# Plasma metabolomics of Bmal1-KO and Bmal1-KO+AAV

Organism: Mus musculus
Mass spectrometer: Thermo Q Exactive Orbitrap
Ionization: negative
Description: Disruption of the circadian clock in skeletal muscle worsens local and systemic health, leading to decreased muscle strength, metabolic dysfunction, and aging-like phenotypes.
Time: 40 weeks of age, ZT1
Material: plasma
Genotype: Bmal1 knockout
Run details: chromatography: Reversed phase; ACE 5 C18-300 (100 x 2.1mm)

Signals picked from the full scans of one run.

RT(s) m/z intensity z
43 670.556 2.2e5 -
43 508.663 2.0e5 -
43 652.582 2.0e5 -
43 672.552 2.0e5 -
43 656.576 1.8e5 -
43 616.590 1.7e5 -
43 548.602 1.7e5 -
43 574.612 1.6e5 -
43 794.416 1.5e5 -
43 696.560 1.4e5 -
43 668.558 1.4e5 -
43 130.889 1.4e5 -
43 608.601 1.3e5 -
43 142.915 1.2e5 -
43 560.672 1.1e5 -
43 586.593 9.1e5 -
43 454.702 8.5e5 -
43 452.705 8.5e5 -
43 394.746 8.0e5 -
43 588.590 7.4e5 -
43 562.584 5.8e5 -
43 570.616 5.1e5 -
43 568.619 4.7e5 -
43 538.663 4.7e5 -
43 392.749 4.0e5 -
43 628.572 3.6e5 -
43 808.396 3.3e5 -
43 830.364 3.2e5 -
43 514.655 2.9e5 -
43 814.390 2.6e5 -
43 642.551 2.4e5 -
43 818.431 2.2e5 -
43 506.623 2.0e5 -
43 534.668 1.9e5 -
43 556.635 1.9e5 -
43 792.421 1.8e5 -
43 846.425 1.8e5 -
43 600.616 1.6e5 -
43 822.425 1.6e5 -
43 844.427 1.6e5 -
43 728.514 1.5e5 -
43 828.454 1.5e5 -
43 213.968 1.3e5 -
44 574.567 8.9e5 -
44 412.717 8.3e5 -
44 580.558 7.1e5 -
44 526.637 6.8e5 -
44 584.595 6.6e5 -
44 466.682 5.9e5 -
44 408.723 5.2e5 -
44 558.590 5.1e5 -
44 340.781 4.6e5 -
44 356.756 4.2e5 -
44 824.368 4.1e5 -
44 810.394 4.1e5 -
44 836.402 4.1e5 -
44 662.524 3.5e5 -
44 838.397 2.9e5 -
44 572.569 2.7e5 -
44 646.548 2.6e5 -
44 718.485 2.6e5 -
44 474.670 2.5e5 -
44 704.506 2.1e5 -
44 532.628 1.9e5 -
44 556.593 1.6e5 -
44 269.929 1.6e5 -
44 390.709 1.5e5 -
44 416.712 1.4e5 -
44 674.498 1.3e5 -
44 796.416 1.3e5 -
44 472.673 7.8e5 -
44 442.675 7.2e5 -
44 560.587 7.0e5 -
44 502.629 7.0e5 -
44 528.634 6.9e5 -
44 604.564 6.9e5 -
44 544.608 5.9e5 -
44 290.766 5.0e5 -
44 414.714 4.5e5 -
44 660.526 3.6e5 -
44 424.698 3.4e5 -
44 676.500 3.4e5 1
44 812.392 3.3e5 -
44 582.598 2.9e5 -
44 854.370 2.6e5 -
44 834.404 2.6e5 -
44 850.376 2.5e5 -
44 524.640 2.5e5 -
44 582.555 2.4e5 -
44 332.750 2.3e5 -
44 398.740 2.2e5 -
44 448.666 1.9e5 -
44 686.530 1.9e5 -
44 680.494 1.7e5 -
44 608.558 1.7e5 -
44 604.518 1.6e5 -
44 860.403 1.6e5 -
44 696.473 1.6e5 -
44 664.519 1.3e5 -
44 524.598 1.3e5 -
44 744.489 1.3e5 -
44 590.541 9.2e5 -
44 478.618 8.2e5 -
44 608.512 8.1e5 -
44 596.532 7.5e5 -
44 610.510 7.2e5 -
44 600.570 6.8e5 -
44 488.647 6.7e5 -
44 356.710 6.6e5 -
44 156.877 6.0e5 -
44 618.542 6.0e5 -
44 274.792 5.8e5 -
44 542.611 5.2e5 -
44 612.507 4.9e5 -
44 490.599 4.9e5 -
44 482.656 4.6e5 -
44 636.517 4.5e5 -
44 546.605 4.1e5 -
44 852.375 3.6e5 -
44 480.616 3.4e5 -
44 590.587 3.4e5 -
44 564.581 3.4e5 -
44 626.485 3.4e5 -
44 644.551 2.9e5 -
44 598.530 2.8e5 -
44 514.611 2.4e5 -
44 632.518 2.3e5 -
44 372.730 2.3e5 -
44 720.480 2.2e5 -
44 734.459 2.0e5 -
44 598.572 2.0e5 -
44 488.602 2.0e5 -
44 658.528 1.9e5 -
44 622.488 1.9e5 -
44 508.569 1.8e5 -
44 364.698 1.8e5 -
44 566.621 1.7e5 -
44 496.590 1.7e5 -
44 372.683 1.6e5 -
44 706.458 1.5e5 -
44 304.743 9.3e5 -
44 426.694 7.8e5 -
44 428.691 7.4e5 -
44 298.797 6.9e5 -
44 620.540 5.8e5 -
44 492.595 5.7e5 -
44 606.515 5.5e5 -
44 316.722 5.4e5 -
44 634.519 4.7e5 -
44 530.631 4.6e5 -
44 318.720 3.8e5 -
44 606.561 3.5e5 -
44 548.556 3.3e5 -
44 430.689 3.2e5 -
44 868.347 3.1e5 -
44 492.684 3.0e5 -
44 630.570 2.9e5 -
44 622.536 2.8e5 -
44 490.643 2.5e5 -
44 736.454 2.3e5 -
44 378.675 2.2e5 -
44 702.509 2.1e5 -
44 866.351 2.0e5 -
44 638.515 2.0e5 -
44 628.481 1.9e5 -
44 114.894 1.9e5 -
44 554.547 1.8e5 -
44 320.717 1.7e5 -
44 246.784 1.7e5 -
44 848.342 1.7e5 -
44 752.432 1.6e5 -
44 670.464 1.6e5 -
44 312.774 8.8e5 -
44 240.793 6.9e5 -
44 230.810 5.9e5 -
44 244.787 5.4e5 -
44 494.592 4.1e5 -
44 374.681 3.4e5 -
44 376.678 3.4e5 -
44 432.640 3.2e5 -
44 624.486 3.1e5 -
44 172.022 2.8e5 -
44 161.994 2.5e5 -
44 884.322 2.3e5 -
44 870.342 2.1e5 -
44 688.528 1.9e5 -
44 862.402 1.7e5 -
44 614.503 1.7e5 -
44 510.566 1.4e5 -
44 566.528 1.3e5 -
44 540.572 1.2e5 -
45 370.733 6.8e5 -
45 500.631 5.5e5 -
45 616.544 4.9e5 -
45 366.738 4.8e5 -
45 436.723 4.4e5 -
45 250.822 4.2e5 -
45 552.640 3.9e5 -
45 626.574 2.9e5 -
45 314.725 2.8e5 -
45 498.675 2.4e5 -
45 498.634 2.3e5 -
45 306.740 2.3e5 -
45 540.615 2.2e5 -
45 550.643 2.1e5 -
45 878.375 1.8e5 -
45 864.398 1.5e5 -
45 430.642 1.3e5 -
45 240.839 1.3e5 -
45 874.291 1.1e5 -
45 238.842 7.8e5 -
45 360.793 7.2e5 -
45 494.682 6.1e5 -
45 496.679 5.1e5 -
45 318.809 4.7e5 -
45 252.819 4.6e5 -
45 378.764 4.2e5 -
45 554.637 3.8e5 -
45 438.720 3.3e5 -
45 376.767 3.1e5 -
45 434.726 2.8e5 -
45 314.772 2.6e5 -
45 380.762 2.5e5 -
45 322.803 2.3e5 -
45 254.816 2.2e5 -
45 446.752 2.0e5 -
45 564.666 1.9e5 -
45 388.793 1.6e5 -
45 260.850 1.4e5 -
45 120.928 8.7e5 -
45 128.959 5.9e5 -
45 320.806 5.6e5 -
45 213.049 4.4e5 -
45 156.028 4.1e5 -
45 876.289 1.5e5 -
45 88.040 9.0e5 -
45 85.029 8.9e5 -
45 125.024 7.1e5 -
45 104.035 6.2e5 -
45 157.014 2.4e5 -
45 832.359 1.9e5 -
45 436.634 1.8e5 -
46 131.046 5.2e5 -
46 844.340 4.9e5 -
46 334.125 4.7e5 -
46 858.314 3.6e5 -
46 472.627 3.5e5 -
46 726.426 3.1e5 -
46 666.471 2.9e5 -
46 173.104 2.9e5 -
46 422.657 1.9e5 -
46 182.970 1.9e5 -
46 530.586 1.9e5 -
46 768.410 1.8e5 -
46 416.666 9.2e5 -
46 444.672 9.0e5 -
46 536.577 8.5e5 -
46 532.582 6.8e5 -
46 826.369 6.7e5 -
46 362.701 6.2e5 -
46 382.720 5.7e5 -
46 842.341 5.6e5 -
46 828.368 5.2e5 -
46 138.875 4.8e5 -
46 840.346 4.6e5 -
46 550.554 4.4e5 -
46 538.573 4.3e5 -
46 652.493 4.2e5 -
46 434.637 3.9e5 -
46 710.450 3.8e5 -
46 846.338 3.8e5 -
46 489.730 3.7e5 -
46 708.455 3.7e5 -
46 650.495 3.6e5 -
46 724.430 3.6e5 -
46 552.551 3.6e5 -
46 860.313 3.5e5 -
46 712.450 3.3e5 -
46 668.468 3.1e5 -
46 728.423 2.8e5 -
46 448.667 2.8e5 -
46 722.430 2.5e5 -
46 510.784 2.4e5 -
46 218.993 1.6e5 -
46 404.686 9.0e5 -
46 520.603 8.0e5 -
46 516.608 7.6e5 -
46 398.695 7.3e5 -
46 420.660 7.0e5 -
46 456.653 6.6e5 -
46 274.988 6.1e5 -
46 288.966 6.0e5 -
46 388.712 5.1e5 -
46 446.670 5.0e5 -
46 491.726 4.9e5 -
46 522.600 4.7e5 -
46 504.626 4.6e5 -
46 414.669 4.5e5 -
46 136.877 3.8e5 -
46 473.756 3.6e5 -
46 694.475 3.2e5 -
46 348.724 3.0e5 -
46 330.949 2.9e5 -
46 440.679 2.8e5 -
46 505.704 2.8e5 -
46 204.024 2.6e5 -
46 172.852 2.6e5 -
46 391.783 2.5e5 -
46 395.096 1.3e5 -
46 214.020 6.8e5 -
46 431.771 6.0e5 -
46 272.991 5.9e5 -
46 433.768 4.5e5 -
46 464.641 4.3e5 -
46 79.956 3.7e5 -
46 549.685 3.7e5 -
46 406.683 3.5e5 -
46 449.742 2.9e5 -
46 332.946 2.9e5 -
46 387.789 2.8e5 -
46 233.023 2.7e5 -
46 547.688 1.6e5 -
46 493.724 1.2e5 -
46 146.059 1.2e5 -
46 371.815 8.0e5 -
46 415.797 6.7e5 -
46 375.810 6.1e5 -
46 348.920 5.9e5 -
46 211.001 5.7e5 -
46 389.787 5.3e5 -
46 301.877 5.2e5 -
46 429.774 4.6e5 -
46 181.038 4.6e5 -
46 447.746 4.3e5 -
46 454.823 3.5e5 -
46 452.825 3.5e5 -
46 434.857 3.0e5 -
46 621.620 1.6e5 -
47 359.836 8.5e5 -
47 315.853 7.9e5 -
47 313.857 7.5e5 -
47 229.012 7.0e5 -
47 157.008 6.3e5 -
47 255.898 5.4e5 -
47 257.895 5.3e5 -
47 336.909 5.0e5 -
47 290.962 4.9e5 -
47 334.912 4.2e5 -
47 127.051 4.2e5 -
47 209.030 4.1e5 -
47 378.893 3.4e5 -
47 507.700 3.1e5 -
47 133.014 1.9e5 -
47 128.035 1.7e5 -
47 199.936 7.8e5 -
47 318.938 7.7e5 -
47 320.935 7.7e5 -
47 271.003 6.8e5 -
47 417.794 5.1e5 -
47 233.043 4.9e5 -
47 189.004 4.0e5 -
47 317.851 4.0e5 -
47 327.888 3.9e5 -
47 394.867 3.8e5 -
47 436.851 3.5e5 -
47 328.961 2.1e5 -
47 361.832 1.8e5 -
47 392.870 1.7e5 -
47 512.781 1.7e5 -
47 343.862 1.6e5 -
47 184.831 9.1e5 -
47 231.026 8.0e5 -
47 346.924 6.9e5 -
47 191.986 5.9e5 -
47 285.902 3.9e5 -
47 322.932 3.7e5 -
47 243.917 3.7e5 -
47 115.003 5.4e5 -
47 154.012 5.3e5 -
47 269.929 5.2e5 -
47 126.987 4.6e5 -
47 213.967 4.2e5 -
47 345.859 3.5e5 -
47 219.044 2.4e5 -
47 245.042 7.9e5 -
47 249.019 6.4e5 -
47 369.109 6.2e5 -
47 154.928 6.2e5 -
47 173.009 5.3e5 -
47 286.060 4.6e5 -
47 253.009 4.2e5 -
47 88.040 2.2e5 -
47 111.008 2.1e5 -
47 364.894 2.0e5 -
47 277.033 7.2e5 -
47 186.829 4.6e5 -
47 156.925 3.3e5 -
48 217.361 9.2e5 -
48 96.969 5.2e5 -
48 216.703 4.9e5 -
